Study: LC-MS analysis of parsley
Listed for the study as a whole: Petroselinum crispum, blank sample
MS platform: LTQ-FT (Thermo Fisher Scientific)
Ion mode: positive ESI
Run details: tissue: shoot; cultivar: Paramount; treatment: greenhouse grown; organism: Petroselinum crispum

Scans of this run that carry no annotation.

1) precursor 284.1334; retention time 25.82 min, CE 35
peaks = [(266.221,100),(265.305,92),(238.089,61),(247.298,58),(267.121,47),(270.020,42),(240.135,36),(134.997,36),(94.939,27),(149.064,23),(151.968,23),(239.046,22),(220.119,18),(163.057,17),(104.856,16),(97.009,13),(256.163,12),(109.097,12),(241.998,12),(165.027,12),(135.988,10),(120.978,9)]

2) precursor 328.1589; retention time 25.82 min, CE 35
peaks = [(310.989,100),(310.116,72),(292.967,48),(149.074,48),(283.100,18),(148.192,17),(251.969,16),(120.946,14),(269.166,11),(282.294,10),(166.160,9),(283.980,8),(263.123,8),(292.179,8),(286.934,8),(286.043,7),(165.002,6),(250.981,6),(268.014,6),(213.142,5),(314.262,4),(130.982,4)]

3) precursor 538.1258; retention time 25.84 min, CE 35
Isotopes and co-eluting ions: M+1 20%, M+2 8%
peaks = [(333.968,100),(409.005,68),(520.100,11),(306.019,11),(231.011,6),(317.064,6)]

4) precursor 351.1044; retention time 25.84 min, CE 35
peaks = [(333.139,100),(219.046,68),(252.943,57),(307.023,47),(176.096,37),(188.200,33),(332.100,27),(189.173,25),(292.125,22),(318.022,20),(175.092,20),(314.319,18),(186.798,18),(249.148,18),(305.080,17),(334.355,15),(209.074,14),(243.937,13),(197.144,11),(126.871,11),(309.307,10),(222.109,10)]

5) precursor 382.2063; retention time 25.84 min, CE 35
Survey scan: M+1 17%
peaks = [(132.060,100),(220.153,45),(235.039,39),(253.110,25),(364.208,17),(346.901,17),(365.016,16),(252.276,15),(261.328,11),(271.200,10),(193.964,10),(174.005,9),(179.984,8),(359.282,8),(336.216,8),(307.072,7),(373.806,7),(338.926,7),(375.463,7),(292.688,6),(181.164,6),(321.215,6)]

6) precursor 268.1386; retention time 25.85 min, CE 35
peaks = [(135.968,100),(250.230,17),(233.001,9),(169.952,8),(251.001,6),(89.014,3),(222.183,3),(232.013,3)]

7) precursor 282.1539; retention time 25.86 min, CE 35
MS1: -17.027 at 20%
peaks = [(228.907,100),(247.105,22),(264.235,17),(265.094,9),(236.024,8),(266.085,6),(162.968,5),(215.044,4),(240.211,4),(200.069,4),(250.184,4),(176.945,3),(85.017,3),(273.206,3),(132.049,3),(165.199,3),(144.826,3),(211.022,2),(221.198,2),(218.019,2),(258.881,2),(220.188,2)]

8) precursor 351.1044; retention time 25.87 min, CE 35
peaks = [(219.096,100),(253.096,63),(332.932,43),(209.175,39),(305.094,37),(307.116,36),(249.199,30),(323.082,24),(188.027,22),(317.285,22),(317.995,18),(319.045,17),(314.303,17),(176.133,16),(341.712,13),(315.289,12),(161.013,12),(187.071,11),(127.113,10),(283.257,9),(165.843,8),(332.113,7)]

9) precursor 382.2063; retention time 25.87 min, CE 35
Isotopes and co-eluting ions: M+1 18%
peaks = [(132.108,100),(220.209,65),(364.147,62),(235.141,57),(365.008,40),(236.830,39),(214.117,37),(202.177,33),(337.943,31),(166.913,27),(213.079,25),(372.946,25),(295.041,24),(252.315,22),(336.035,21),(253.206,19),(323.109,18),(309.370,18),(316.000,17),(349.998,16),(173.998,15),(244.145,14)]

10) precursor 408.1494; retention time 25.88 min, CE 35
peaks = [(211.062,100),(261.093,73),(279.040,14),(228.884,9),(315.039,8),(390.258,8),(246.082,7),(333.219,5),(364.234,4),(271.990,3),(157.996,3),(389.464,3),(179.161,3),(308.308,2)]

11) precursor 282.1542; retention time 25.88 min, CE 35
peaks = [(228.980,100),(247.036,19),(264.053,19),(246.267,12),(163.071,8),(235.853,8),(265.017,7),(258.984,5),(180.233,5),(237.002,5),(200.021,4),(84.923,4),(211.168,4),(249.826,4),(152.177,3),(272.738,3),(245.127,3),(265.962,3),(181.998,3),(134.913,2)]

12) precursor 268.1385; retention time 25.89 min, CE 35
peaks = [(135.963,100),(249.968,19),(250.953,19),(232.920,12),(221.875,8),(232.232,8),(169.986,6),(182.108,5),(88.966,5),(196.238,4),(226.218,4),(223.010,3),(176.161,2),(211.237,2),(212.117,2),(197.106,2)]

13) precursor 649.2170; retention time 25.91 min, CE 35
peaks = [(457.026,100),(631.031,80),(364.720,60),(514.819,36),(285.202,34),(286.972,33),(463.410,25),(467.288,23),(259.029,22),(571.216,21),(496.359,20),(524.020,20),(518.121,17),(584.643,16),(505.429,14),(510.436,13)]

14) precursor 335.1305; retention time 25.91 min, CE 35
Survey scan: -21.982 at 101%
peaks = [(173.057,100),(317.080,5),(288.984,3),(326.077,2)]

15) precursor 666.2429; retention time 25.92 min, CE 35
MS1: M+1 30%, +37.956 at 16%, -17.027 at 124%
peaks = [(649.159,100),(648.313,95),(364.939,20),(382.776,16),(308.229,11),(630.178,7),(363.240,7),(622.231,7),(326.980,7),(284.808,7),(585.376,6),(458.796,5),(606.994,4),(441.227,4),(516.430,4),(458.055,4),(617.440,4),(513.985,4),(475.206,4),(323.141,4),(286.695,3),(311.294,3)]

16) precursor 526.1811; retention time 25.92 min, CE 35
peaks = [(508.361,100),(397.239,74),(364.172,61),(300.290,40),(379.109,34),(490.003,30),(431.364,27),(472.458,25),(366.070,23),(342.105,23),(349.908,22),(445.706,19),(343.214,18),(351.154,17),(360.902,12),(450.151,11),(450.977,10),(517.481,9),(347.203,9),(497.465,8),(373.335,8),(460.416,8)]

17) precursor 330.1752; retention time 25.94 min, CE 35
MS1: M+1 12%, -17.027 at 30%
peaks = [(312.941,100),(151.063,18),(312.064,18),(168.053,8),(150.160,5),(294.939,4),(178.060,3)]

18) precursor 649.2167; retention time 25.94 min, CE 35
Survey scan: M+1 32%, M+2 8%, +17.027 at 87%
peaks = [(551.087,100),(288.072,82),(594.483,72),(631.431,58),(384.242,56),(421.203,54),(458.345,54),(486.444,52),(469.215,50),(515.237,48),(289.185,45),(309.075,42),(332.874,36),(419.240,28),(516.174,28),(474.995,25),(613.238,22),(346.916,22),(325.017,21),(605.251,20),(441.420,20),(307.198,20)]

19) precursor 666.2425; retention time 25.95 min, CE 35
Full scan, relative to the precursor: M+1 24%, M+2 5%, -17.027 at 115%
peaks = [(648.554,100),(649.302,77),(631.196,19),(459.101,12),(630.141,10),(646.992,7),(462.074,6),(308.117,6),(384.212,5),(327.107,5),(516.752,4),(593.409,3),(533.692,3),(375.009,3),(537.068,2),(574.306,2),(447.914,2)]

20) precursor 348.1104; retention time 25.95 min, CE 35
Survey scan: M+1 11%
peaks = [(227.030,100),(169.067,13),(186.123,7),(209.027,5),(150.980,5),(168.041,5),(330.156,4),(123.026,2)]

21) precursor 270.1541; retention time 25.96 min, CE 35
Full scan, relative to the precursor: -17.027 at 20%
peaks = [(252.929,100),(252.216,46),(153.006,42),(223.996,29),(229.119,22),(145.026,11),(226.138,10),(225.230,8),(247.034,8),(140.067,7),(243.149,7),(234.214,6),(221.811,4),(162.981,3),(187.028,3),(121.024,3),(253.881,3),(126.849,2),(118.901,2),(192.044,2),(203.100,2)]

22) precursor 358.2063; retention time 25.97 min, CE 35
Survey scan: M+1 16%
peaks = [(150.991,100),(312.948,15),(196.038,14),(133.015,3)]

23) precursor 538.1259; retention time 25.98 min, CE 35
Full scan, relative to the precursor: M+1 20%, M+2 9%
peaks = [(334.086,100),(409.065,73),(335.052,72),(410.109,66),(521.205,13),(306.090,9),(307.135,8),(520.209,7),(231.162,6),(317.245,4),(232.093,3),(318.186,3)]

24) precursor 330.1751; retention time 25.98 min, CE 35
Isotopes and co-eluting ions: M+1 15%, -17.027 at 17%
peaks = [(313.005,100),(312.302,49),(150.969,27),(168.010,18),(150.148,5),(177.867,4),(132.126,3),(233.130,2)]

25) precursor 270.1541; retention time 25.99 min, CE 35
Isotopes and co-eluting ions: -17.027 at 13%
peaks = [(253.055,100),(252.249,100),(152.976,71),(229.131,33),(145.087,22),(224.275,15),(118.913,15),(251.190,13),(226.203,10),(243.010,10),(120.991,10),(203.237,8),(162.899,8),(210.135,6),(187.898,6),(239.935,6),(197.998,6),(228.239,6),(242.126,6),(148.068,5),(254.969,4),(145.986,4)]

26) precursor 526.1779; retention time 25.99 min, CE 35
peaks = [(431.143,100),(482.063,81),(300.152,78),(364.079,76),(517.981,68),(508.292,53),(362.849,48),(350.037,44),(509.185,44),(226.118,42),(339.376,42),(361.223,37),(507.342,28),(490.201,28),(430.142,28),(397.154,27),(495.001,26),(180.149,25),(265.249,25),(472.328,24),(340.926,21),(492.259,20)]

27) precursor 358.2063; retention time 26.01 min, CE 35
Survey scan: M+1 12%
peaks = [(151.062,100),(313.034,14),(196.050,9),(312.329,4),(132.989,3)]

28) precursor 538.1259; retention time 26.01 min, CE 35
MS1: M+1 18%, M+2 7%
peaks = [(334.044,100),(409.068,77),(335.059,65),(410.055,55),(521.180,11),(306.003,10),(520.183,9),(307.104,8),(230.995,6),(317.084,3),(318.149,2),(232.143,2)]

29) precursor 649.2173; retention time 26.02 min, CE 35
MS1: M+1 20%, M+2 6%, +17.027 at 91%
peaks = [(631.754,100),(315.364,36),(359.957,27),(588.435,24)]

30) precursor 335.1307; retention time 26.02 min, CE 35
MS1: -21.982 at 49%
peaks = [(172.993,100),(317.038,10),(289.086,2),(325.848,2)]

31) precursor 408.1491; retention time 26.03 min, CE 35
peaks = [(210.991,100),(261.143,69),(279.044,10),(245.748,9),(228.805,7),(180.030,4),(314.979,3),(343.351,3),(333.126,3),(247.158,2)]

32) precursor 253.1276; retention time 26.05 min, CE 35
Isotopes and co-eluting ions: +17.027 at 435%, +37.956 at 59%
peaks = [(235.060,100),(163.002,82),(207.095,75),(144.955,36),(217.066,32),(225.186,31),(151.001,20),(236.200,18),(199.167,17),(210.997,13),(193.012,13),(124.156,12),(123.054,11),(167.040,11),(238.174,9),(99.017,9),(127.165,8),(223.108,8),(191.931,7),(97.081,7),(179.119,7),(181.023,7)]

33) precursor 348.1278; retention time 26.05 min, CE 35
peaks = [(227.090,100),(186.033,56),(168.005,47),(169.045,23),(330.345,11),(149.967,11),(151.066,9),(209.119,6),(123.012,5),(180.008,5),(312.078,4),(121.999,4),(261.106,4),(329.395,3),(302.106,2),(218.150,2)]

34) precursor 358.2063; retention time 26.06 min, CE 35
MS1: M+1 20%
peaks = [(151.002,100),(152.030,74),(313.895,23),(197.106,13),(196.095,7),(313.087,7),(132.998,4),(133.982,4),(341.222,4)]

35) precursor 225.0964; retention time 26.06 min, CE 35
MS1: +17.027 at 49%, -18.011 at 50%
peaks = [(206.967,100),(209.057,36),(208.099,15),(178.812,12),(105.005,11),(184.009,9),(197.175,9),(147.052,8),(189.084,7),(195.021,5),(164.960,5),(181.064,5),(138.834,4),(168.958,4),(120.917,3),(202.067,3),(119.018,3),(160.871,3),(150.909,3),(180.172,3),(163.128,3),(127.124,2)]

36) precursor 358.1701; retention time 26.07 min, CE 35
peaks = [(150.984,100),(196.036,14),(313.038,13),(312.308,5),(133.056,2)]

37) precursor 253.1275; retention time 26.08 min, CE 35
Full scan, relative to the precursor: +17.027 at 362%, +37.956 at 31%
peaks = [(235.114,100),(162.860,61),(217.115,34),(225.193,30),(207.094,26),(150.932,20),(236.227,19),(223.085,15),(144.947,14),(206.233,13),(243.909,13),(91.004,11),(238.180,9),(169.011,9),(199.077,9),(191.006,8),(124.085,8),(154.910,8),(109.009,8),(152.178,8),(124.989,7),(165.059,6)]

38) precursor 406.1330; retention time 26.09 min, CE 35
peaks = [(226.974,100),(181.060,27),(331.132,18),(388.172,15),(243.943,10),(371.217,7),(259.020,6),(397.176,6),(180.089,4),(387.103,4),(144.859,4),(362.296,3),(344.046,3),(370.238,3),(191.208,3),(277.044,2),(266.992,2),(307.981,2),(363.944,2)]

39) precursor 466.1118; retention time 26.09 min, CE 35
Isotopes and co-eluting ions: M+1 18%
peaks = [(305.035,100),(337.030,66),(391.161,22),(287.011,16),(448.190,3),(269.046,2),(422.137,2),(319.134,2)]

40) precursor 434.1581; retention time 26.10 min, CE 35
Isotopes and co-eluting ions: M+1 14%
peaks = [(308.113,100),(287.082,88),(179.090,52),(305.212,24),(359.248,11),(161.973,9),(415.927,4),(272.222,3),(233.032,2),(202.111,2)]

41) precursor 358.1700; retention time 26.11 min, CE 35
peaks = [(150.992,100),(196.125,20),(313.006,15),(312.329,4),(133.085,2),(340.345,2),(295.013,2)]

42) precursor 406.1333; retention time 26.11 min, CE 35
peaks = [(227.013,100),(285.021,20),(180.973,19),(180.055,18),(331.086,16),(243.903,14),(387.204,10),(394.160,8),(274.133,8),(360.727,6),(366.233,5),(373.660,5),(288.204,4),(241.164,4),(259.023,4),(324.280,4),(316.171,3),(235.057,3),(375.849,3),(172.128,3),(356.327,3),(171.046,3)]

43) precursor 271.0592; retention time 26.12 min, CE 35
peaks = [(152.997,100),(253.100,86),(252.288,69),(203.053,44),(229.066,35),(225.126,29),(226.173,24),(230.044,19),(144.963,17),(163.053,16),(119.066,14),(158.065,14),(254.042,14),(210.999,13),(235.197,11),(247.723,10),(190.195,10),(243.159,8),(215.173,7),(196.918,6),(227.103,5),(157.067,5)]

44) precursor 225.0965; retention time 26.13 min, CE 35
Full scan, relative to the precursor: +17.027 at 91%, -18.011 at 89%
peaks = [(206.952,100),(209.090,41),(208.038,26),(179.084,19),(147.036,16),(183.949,15),(104.874,13),(196.991,9),(181.184,9),(189.141,9),(204.259,7),(183.056,6),(164.977,6),(139.054,5),(150.940,4),(215.858,4),(189.980,3),(127.116,3),(169.145,3),(136.941,3),(218.756,3),(180.207,2)]

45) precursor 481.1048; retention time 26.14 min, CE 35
peaks = [(352.043,100),(463.114,7),(305.123,5)]

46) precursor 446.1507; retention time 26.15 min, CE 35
peaks = [(151.950,100),(135.046,6),(428.035,3),(314.199,2)]

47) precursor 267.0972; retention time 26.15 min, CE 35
peaks = [(149.948,100)]

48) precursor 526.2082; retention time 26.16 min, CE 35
peaks = [(300.244,100),(508.189,43),(430.967,36),(364.124,35),(350.312,35),(274.035,25),(462.188,24),(349.286,21),(405.049,16),(481.750,16),(407.129,15),(509.368,14),(517.470,13),(378.797,12),(436.217,12),(448.199,11),(314.109,11),(394.129,10),(298.278,10),(303.991,10),(397.374,9),(381.252,9)]

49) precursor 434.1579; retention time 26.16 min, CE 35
peaks = [(308.121,100),(287.158,76),(179.008,48),(305.135,25),(359.227,8),(161.979,8),(416.293,3),(201.997,3),(272.074,2)]

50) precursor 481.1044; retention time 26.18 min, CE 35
peaks = [(352.035,100),(463.109,8),(305.197,6),(335.084,3)]

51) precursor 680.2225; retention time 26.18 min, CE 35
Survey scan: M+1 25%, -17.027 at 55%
peaks = [(364.860,100),(662.631,75),(298.849,65),(472.669,45),(307.147,36),(644.851,31),(254.972,30),(280.877,27),(470.821,17),(340.773,16),(661.747,14),(323.174,12),(339.001,12),(495.807,11),(363.768,10),(496.723,9),(452.847,9),(644.133,8),(437.147,8),(479.129,7),(389.041,7),(511.781,6)]

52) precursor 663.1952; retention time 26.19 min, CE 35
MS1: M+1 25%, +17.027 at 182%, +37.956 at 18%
peaks = [(401.409,100),(530.421,97),(441.009,70),(411.154,64),(451.828,61),(611.072,60),(482.274,54),(339.245,51),(644.102,48),(333.263,46),(437.236,45),(396.886,41),(432.975,37),(390.406,28),(236.116,26),(645.206,25),(483.103,21),(513.463,21),(480.412,19),(304.145,17),(381.033,15),(442.438,15)]

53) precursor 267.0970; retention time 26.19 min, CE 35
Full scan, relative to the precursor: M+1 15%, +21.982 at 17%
peaks = [(149.996,100)]

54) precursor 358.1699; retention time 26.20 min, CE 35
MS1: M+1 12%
peaks = [(150.995,100),(152.058,64),(314.058,23),(313.110,16),(195.981,13),(197.059,12),(341.000,11),(260.014,5),(341.927,4),(323.247,4),(350.013,4),(327.172,3),(285.237,3),(296.116,3),(134.058,2),(132.963,2),(264.066,2)]

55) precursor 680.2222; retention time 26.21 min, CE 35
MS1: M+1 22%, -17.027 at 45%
peaks = [(364.739,100),(662.642,79),(307.119,44),(298.942,33),(255.087,28),(280.878,25),(322.959,23),(472.960,23),(454.420,19),(644.566,17),(472.265,16),(305.127,14),(530.103,14),(471.092,13),(661.647,11),(645.252,11),(314.184,9),(496.676,8),(455.291,8),(340.731,8),(460.270,7),(470.466,7)]

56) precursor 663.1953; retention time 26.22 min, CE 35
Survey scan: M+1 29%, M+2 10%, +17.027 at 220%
peaks = [(551.099,100),(501.582,75),(500.446,64),(480.894,56),(400.189,56),(645.240,51),(530.503,49),(293.240,37),(460.335,35),(217.111,33),(582.962,31),(465.938,29),(381.162,28),(643.058,25),(366.807,23),(517.401,23),(448.941,22),(616.290,22),(617.372,19),(307.249,18),(383.956,17),(270.048,17)]

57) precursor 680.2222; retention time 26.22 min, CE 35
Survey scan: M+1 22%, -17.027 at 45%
peaks = [(366.060,100),(663.644,97),(364.776,81),(473.688,42),(298.937,31),(645.669,29),(489.977,28),(308.003,24),(646.431,22),(322.337,20),(280.903,20),(548.910,19),(472.856,19),(644.964,19),(531.417,18),(519.278,18),(341.658,18),(348.297,16),(470.802,16),(455.697,15),(307.177,14),(471.884,14)]

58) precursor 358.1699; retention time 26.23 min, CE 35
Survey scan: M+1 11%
peaks = [(150.978,100),(152.057,74),(313.995,23),(341.296,15),(197.032,13),(313.092,10),(196.157,8),(296.024,6),(295.045,5),(268.985,4),(342.169,3),(331.205,3),(263.808,3),(163.956,3),(350.012,2),(179.001,2)]

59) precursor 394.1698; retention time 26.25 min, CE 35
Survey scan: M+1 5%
peaks = [(197.045,100),(247.002,52),(358.801,50),(363.973,46),(179.088,42),(376.175,33),(357.761,26),(229.128,17),(348.229,12),(377.300,12),(340.822,11),(265.016,10),(151.122,7),(180.805,7),(335.046,7),(214.070,7),(137.033,7),(318.112,6),(352.310,6),(300.924,5),(371.840,5),(232.037,5)]

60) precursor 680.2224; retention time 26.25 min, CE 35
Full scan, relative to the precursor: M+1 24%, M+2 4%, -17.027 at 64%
peaks = [(365.344,100),(663.524,80),(662.791,69),(512.870,49),(315.674,48),(455.767,46),(644.945,45),(298.817,41),(300.080,38),(471.978,31),(280.814,31),(281.940,30),(497.774,28),(305.163,28),(256.148,27),(341.188,27),(539.645,25),(452.744,25),(513.602,24),(496.901,24),(607.174,23),(549.614,23)]
